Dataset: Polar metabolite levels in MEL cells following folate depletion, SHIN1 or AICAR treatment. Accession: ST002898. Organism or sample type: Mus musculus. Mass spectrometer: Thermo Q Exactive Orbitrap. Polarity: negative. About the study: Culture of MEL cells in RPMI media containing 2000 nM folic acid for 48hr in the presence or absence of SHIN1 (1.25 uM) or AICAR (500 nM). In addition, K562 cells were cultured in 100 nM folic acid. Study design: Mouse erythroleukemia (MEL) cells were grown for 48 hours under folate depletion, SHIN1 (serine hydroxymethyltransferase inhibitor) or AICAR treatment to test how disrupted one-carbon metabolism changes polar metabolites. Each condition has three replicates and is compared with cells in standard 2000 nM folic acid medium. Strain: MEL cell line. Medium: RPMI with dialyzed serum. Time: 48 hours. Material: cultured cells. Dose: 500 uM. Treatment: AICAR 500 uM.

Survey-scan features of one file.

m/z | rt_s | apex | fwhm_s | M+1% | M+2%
152.983 | 196 | 2.6e5 | 14 | - | -
300.036 | 196 | 1.2e5 | 39 | - | -
285.083 | 196 | 7.0e4 | 19 | - | -
139.051 | 197 | 3.9e5 | 30 | - | -
196.061 | 197 | 3.0e5 | 19 | - | -
207.051 | 197 | 2.5e5 | 27 | - | -
123.020 | 197 | 2.5e5 | 13 | - | -
299.040 | 197 | 2.2e5 | 19 | - | -
259.056 | 197 | 1.4e5 | 34 | - | -
496.094 | 197 | 1.0e5 | 11 | - | -
374.073 | 197 | 9.6e4 | 57 | - | -
270.025 | 197 | 9.0e4 | 30 | - | -
393.085 | 197 | 8.6e4 | 43 | - | -
234.061 | 197 | 7.8e4 | 26 | - | -
399.067 | 197 | 7.7e4 | 21 | - | -
109.040 | 199 | 7.7e5 | 11 | - | -
140.035 | 199 | 5.6e5 | 20 | - | -
241.046 | 199 | 3.1e5 | 17 | - | -
317.051 | 199 | 2.9e5 | 30 | - | -
183.077 | 199 | 2.1e5 | 16 | - | -
451.084 | 199 | 2.0e5 | 13 | - | -
229.082 | 199 | 1.7e5 | 16 | - | -
363.074 | 200 | 4.9e5 | 19 | 15 | -
355.044 | 200 | 1.4e5 | 16 | - | -
114.936 | 200 | 1.1e5 | 29 | - | -
170.993 | 200 | 8.5e4 | 16 | - | -
287.052 | 200 | 8.0e4 | 10 | - | -
320.067 | 202 | 8.8e5 | 14 | - | -
72.993 | 202 | 7.4e5 | 9 | - | -
257.030 | 202 | 3.6e5 | 17 | - | -
351.057 | 202 | 2.7e5 | 14 | - | -
124.040 | 202 | 1.9e5 | 20 | - | -
129.055 | 202 | 1.9e5 | 33 | - | -
99.045 | 202 | 1.3e5 | 14 | - | -
128.011 | 202 | 1.1e5 | 13 | - | -
439.100 | 202 | 1.0e5 | 26 | - | -
158.022 | 202 | 1.0e5 | 17 | - | -
357.093 | 202 | 9.3e4 | 29 | - | -
377.084 | 202 | 8.1e4 | 10 | - | -
336.327 | 202 | 8.0e4 | 117 | - | -
